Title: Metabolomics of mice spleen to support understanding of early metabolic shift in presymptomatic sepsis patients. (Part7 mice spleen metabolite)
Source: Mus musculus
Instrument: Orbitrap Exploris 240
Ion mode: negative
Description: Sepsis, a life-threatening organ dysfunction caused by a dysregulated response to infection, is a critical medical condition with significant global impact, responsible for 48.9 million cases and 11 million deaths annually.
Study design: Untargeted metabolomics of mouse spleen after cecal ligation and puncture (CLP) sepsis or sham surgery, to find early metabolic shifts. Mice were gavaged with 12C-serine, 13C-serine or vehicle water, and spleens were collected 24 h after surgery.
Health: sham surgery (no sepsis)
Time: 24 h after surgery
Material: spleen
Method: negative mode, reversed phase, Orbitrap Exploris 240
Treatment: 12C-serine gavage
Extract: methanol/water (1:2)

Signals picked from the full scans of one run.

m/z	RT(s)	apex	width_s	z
223.902	524	1.1e5	5	-
524.775	524	4.5e4	65	-
263.866	524	3.4e4	8	-
130.984	524	3.2e4	20	-
161.894	525	5.0e4	36	-
187.889	525	3.8e4	35	-
756.740	525	3.6e4	45	-
106.944	525	4.8e4	58	-
295.882	525	4.7e4	63	-
744.784	525	3.7e4	5	-
102.933	526	6.8e4	6	-
155.897	527	4.9e4	96	-
404.954	527	4.5e4	9	-
152.978	527	4.3e4	12	-
444.879	527	3.5e4	6	-
615.268	528	1.6e5	3	1
624.216	528	1.2e5	4	-
541.264	528	1.1e5	4	-
255.929	528	1.1e5	6	-
609.252	528	1.0e5	3	-
725.148	528	9.8e4	3	-
540.233	528	8.8e4	4	-
527.275	528	7.6e4	3	-
110.976	528	7.2e4	10	-
544.204	528	6.7e4	3	-
677.238	528	6.3e4	3	-
620.224	528	5.9e4	3	-
410.299	528	5.8e4	3	-
456.305	528	5.1e4	3	-
683.256	528	5.0e4	3	-
501.202	528	4.6e4	3	-
248.922	528	4.3e4	13	-
611.156	528	3.5e4	3	-
600.235	528	3.5e4	3	-
186.934	528	3.3e4	7	-
290.890	528	3.3e4	12	-
657.161	529	1.8e5	3	1
559.176	529	1.6e5	4	1
693.211	529	1.5e5	4	1
569.206	529	1.5e5	4	1
579.218	529	1.4e5	3	1
447.282	529	1.2e5	3	-
421.227	529	1.2e5	5	-
559.236	529	1.1e5	4	-
474.302	529	1.1e5	3	-
761.198	529	9.5e4	4	-
552.234	529	9.5e4	3	-
703.167	529	8.1e4	3	-
554.234	529	7.8e4	3	-
647.205	529	7.2e4	3	-
793.136	529	6.6e4	3	-
565.238	529	6.1e4	3	-
692.204	529	6.0e4	3	-
687.193	529	4.6e4	3	-
469.265	529	4.4e4	3	-
214.926	529	4.2e4	12	-
755.181	529	4.1e4	3	-
647.133	529	3.9e4	3	-
203.074	529	3.6e4	13	-
573.219	529	3.4e4	3	-
300.920	529	9.4e4	6	-
455.188	529	5.0e4	5	-
446.161	530	1.8e5	4	-
438.129	530	5.3e4	3	-
308.864	530	4.4e4	50	-
186.114	530	3.2e4	8	-
436.132	530	1.6e5	4	-
393.250	530	7.7e4	4	-
472.109	530	6.9e4	3	-
459.138	530	5.9e4	3	-
495.115	530	3.7e4	3	-
119.033	530	3.4e4	8	-
654.806	530	3.3e4	7	-
377.162	531	9.5e4	3	-
394.152	531	8.7e4	3	-
445.149	531	7.5e4	3	-
398.887	531	3.7e4	5	-
793.691	532	3.8e4	9	-
124.891	532	3.4e4	12	-
617.768	532	3.9e4	7	-
231.871	532	3.7e4	17	-
355.850	532	3.6e4	17	-
102.934	533	9.3e4	7	-
219.950	533	8.5e4	4	-
216.883	533	6.3e4	7	-
339.807	533	5.2e4	43	-
294.880	533	3.5e4	14	-
538.826	533	3.3e4	3	-
394.818	533	3.3e4	5	-
263.866	533	3.2e4	3	-
489.825	534	3.7e4	14	-
576.862	534	3.7e4	72	-
744.784	534	3.6e4	11	-
414.851	534	3.4e4	6	-
462.879	535	8.1e4	35	-
270.971	535	4.4e4	84	-
200.859	536	8.8e4	5	-
544.998	536	8.5e4	3	-
530.025	536	5.6e4	3	-
175.962	536	4.8e4	9	-
